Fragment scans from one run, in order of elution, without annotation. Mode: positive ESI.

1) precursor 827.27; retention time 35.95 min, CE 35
432.97 999
287.12 886
649.25 62
680.98 37

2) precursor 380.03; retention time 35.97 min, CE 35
311.97 999
311.02 412
309.99 161
312.98 132

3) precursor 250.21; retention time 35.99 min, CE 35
173.00 999
114.98 319
117.03 122
173.97 115
174.92 93
230.96 64
101.02 52

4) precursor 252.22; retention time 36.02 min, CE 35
233.89 999
206.09 960
207.06 699
234.97 131
211.10 52
208.10 43

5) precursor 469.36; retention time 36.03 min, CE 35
450.97 999
289.02 985
450.16 819
452.10 725
307.07 685
235.27 631
439.06 376
308.22 362
425.09 358
433.03 315
424.10 309
426.97 289
321.02 287
423.01 286

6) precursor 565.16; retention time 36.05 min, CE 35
433.01 999
287.15 206
418.98 157
433.94 90

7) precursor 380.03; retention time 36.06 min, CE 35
311.98 999
311.10 546
310.01 192
312.92 141

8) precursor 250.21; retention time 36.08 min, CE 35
173.03 999
114.95 317
116.99 111
174.06 99
174.97 74
101.03 66
231.02 49

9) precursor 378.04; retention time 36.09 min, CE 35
310.00 999
309.20 246
310.94 122
308.01 44

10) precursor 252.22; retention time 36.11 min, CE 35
233.94 999
206.10 983
207.08 547
235.03 104
208.18 50

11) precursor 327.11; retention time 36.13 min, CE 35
177.07 999
283.16 124
309.10 37

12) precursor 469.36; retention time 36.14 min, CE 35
451.14 999
450.20 785
235.29 765
452.00 536
307.14 450
427.12 419
424.22 410
289.04 388
425.18 276
422.88 207
447.93 202
306.31 179
308.18 162
337.16 155

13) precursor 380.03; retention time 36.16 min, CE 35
311.92 999
310.95 430
309.96 203
312.91 124

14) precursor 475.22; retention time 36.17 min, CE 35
456.99 999
227.06 560
439.19 428
455.93 366
209.18 175
458.44 162
191.33 125
327.18 111
464.86 104
413.09 78
459.38 78
417.12 66
438.32 64
430.72 54

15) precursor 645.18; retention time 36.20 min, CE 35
319.14 999
349.06 448
627.02 118
513.12 78
599.18 69
583.18 38
495.02 32

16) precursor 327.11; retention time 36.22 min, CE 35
177.04 999
309.05 30

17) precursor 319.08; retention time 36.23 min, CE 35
173.01 999
301.05 896
187.07 301
169.09 270
273.14 201
302.12 130
155.10 107
256.97 62
170.10 52
174.05 30

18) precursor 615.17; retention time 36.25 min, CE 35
319.13 999
483.13 53
597.17 51

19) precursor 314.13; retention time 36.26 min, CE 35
296.68 999
147.14 34

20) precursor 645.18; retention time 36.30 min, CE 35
319.11 999
349.11 414
627.06 48

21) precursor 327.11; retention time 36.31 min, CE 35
177.07 999

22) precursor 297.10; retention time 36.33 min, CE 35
147.04 999
279.06 216
165.17 51

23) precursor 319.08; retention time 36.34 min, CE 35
301.09 999
173.15 878
168.99 277
187.13 247
155.11 164
302.03 118
273.17 117
257.16 46
174.06 39
147.06 31

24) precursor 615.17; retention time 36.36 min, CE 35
319.12 999
597.06 90
483.15 72

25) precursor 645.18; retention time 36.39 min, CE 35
319.06 999
348.99 411
626.98 119
513.11 59
628.02 53
599.17 43
495.98 33

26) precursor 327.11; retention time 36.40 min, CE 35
177.10 999

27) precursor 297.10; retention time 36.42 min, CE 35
147.07 999
279.09 227
165.08 45

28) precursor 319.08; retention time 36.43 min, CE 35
301.14 999
173.05 882
155.13 428
168.99 317
273.15 218
302.10 173
187.03 163
174.16 50
147.11 49
257.11 43

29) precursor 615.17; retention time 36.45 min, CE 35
319.07 999
483.12 55
597.05 53

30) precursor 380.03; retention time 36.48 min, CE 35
311.95 999
310.96 411
309.97 142
313.00 132

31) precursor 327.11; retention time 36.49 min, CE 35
177.03 999
283.18 65
309.01 34

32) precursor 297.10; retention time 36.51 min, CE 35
147.05 999
279.07 207
165.09 57

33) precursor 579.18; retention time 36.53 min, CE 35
432.98 999
287.14 63
433.92 39

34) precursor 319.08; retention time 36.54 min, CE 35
301.07 999
173.06 891
155.08 459
169.08 279
273.16 219
186.97 148
279.42 92
302.14 84
147.13 62
257.15 51
274.21 45
174.16 45
290.19 30

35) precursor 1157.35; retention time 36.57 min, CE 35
1127.83 999
995.40 922
1009.15 656
1067.25 644
979.41 375
1042.97 321
1139.60 318
965.43 298
679.64 278
1114.42 264
833.16 239
842.79 233
1011.13 210
1136.07 210

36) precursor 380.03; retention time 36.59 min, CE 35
311.96 999
311.02 470
310.02 156
313.02 110

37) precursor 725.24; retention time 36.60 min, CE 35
433.06 999
578.92 755
287.10 229
415.17 111
397.16 110
561.09 85
329.15 56
475.11 51
457.16 47
543.23 44
620.91 42
353.19 40
525.19 37

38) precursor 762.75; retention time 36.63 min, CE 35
737.16 999
724.81 262
738.29 231
567.68 172
708.70 148
631.73 133
731.46 115

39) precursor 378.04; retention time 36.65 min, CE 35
309.96 999
309.08 185
311.07 118
307.94 36

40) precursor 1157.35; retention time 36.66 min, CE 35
1067.44 999
830.54 741
777.59 492
638.36 420
997.48 372
576.29 339
973.82 289
1122.32 287
960.24 265
976.65 239
980.30 151
1113.07 146
1138.59 139
579.45 123

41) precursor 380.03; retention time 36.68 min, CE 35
311.93 999
310.97 410
309.95 163
312.99 108

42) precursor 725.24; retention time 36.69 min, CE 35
433.02 999
578.96 785
287.10 279
397.20 112
415.18 80
560.90 69
329.16 52
711.79 41
543.15 34

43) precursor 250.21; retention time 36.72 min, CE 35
173.01 999
114.95 315
117.11 156
174.00 106
175.07 78
100.94 59
230.93 48

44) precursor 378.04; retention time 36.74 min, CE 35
309.99 999
309.23 254
311.05 155
308.02 54

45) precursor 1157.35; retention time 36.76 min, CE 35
1133.23 999
1067.34 696
620.55 592
811.78 564
1140.92 451
995.44 393
817.04 371
916.50 336
905.82 334
1081.57 289
1098.89 244
1140.05 216
591.41 213
819.16 202

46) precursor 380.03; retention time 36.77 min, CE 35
311.96 999
311.11 564
310.02 181
313.01 126

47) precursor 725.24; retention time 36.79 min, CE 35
432.98 999
578.96 762
287.16 208
397.10 105
415.10 93
560.95 81
329.21 52
706.93 37
620.93 36
475.03 34
543.02 31

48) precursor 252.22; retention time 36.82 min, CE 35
207.12 999
208.07 86
175.13 49
210.81 44
174.32 43

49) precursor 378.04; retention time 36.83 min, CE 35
309.99 999
309.23 294
311.10 120
307.91 41

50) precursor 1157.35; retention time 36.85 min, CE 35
1138.77 999
978.73 639
1120.99 595
1044.15 506
1025.81 499
1122.73 447
412.31 337
840.39 335
684.46 322
1140.59 317
832.49 308
784.72 300
1136.74 289
813.30 286

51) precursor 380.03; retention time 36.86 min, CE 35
312.00 999
311.10 514
310.07 288
313.02 138

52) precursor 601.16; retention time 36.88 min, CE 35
455.05 999
456.10 176
309.11 80

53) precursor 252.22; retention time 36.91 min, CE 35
207.04 999
208.11 87
211.05 70
174.94 58

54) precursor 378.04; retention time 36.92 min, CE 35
310.00 999
309.19 260
311.00 137
308.00 58

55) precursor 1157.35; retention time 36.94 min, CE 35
1086.43 999
1138.48 960
1099.70 853
1122.48 820
1062.95 575
1011.34 518
1142.65 490
1118.60 485
1139.41 479
911.76 433
1140.24 423
820.67 416
1128.33 400
868.41 374

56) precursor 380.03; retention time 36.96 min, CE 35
311.96 999
310.97 373
310.00 209
313.07 113

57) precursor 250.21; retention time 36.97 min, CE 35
173.00 999
114.96 346
117.04 115
174.15 102
230.94 74
175.02 71
101.01 62

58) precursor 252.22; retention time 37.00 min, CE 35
207.02 999
210.96 96
175.09 74
208.09 68

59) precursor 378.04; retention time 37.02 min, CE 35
309.99 999
309.27 275
310.96 155
308.07 64

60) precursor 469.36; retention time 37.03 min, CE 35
451.19 999
307.19 737
235.23 660
425.17 599
450.32 512
433.09 509
452.11 453
424.07 363
458.77 333
412.99 330
449.72 297
306.25 295
408.90 286
324.99 283

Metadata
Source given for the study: Lotus japonicus
Acquired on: LTQ-FT (Thermo Fisher Scientific)
Run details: tissue: leaf; organism: Lotus japonicus; ecotype: B-129
Project: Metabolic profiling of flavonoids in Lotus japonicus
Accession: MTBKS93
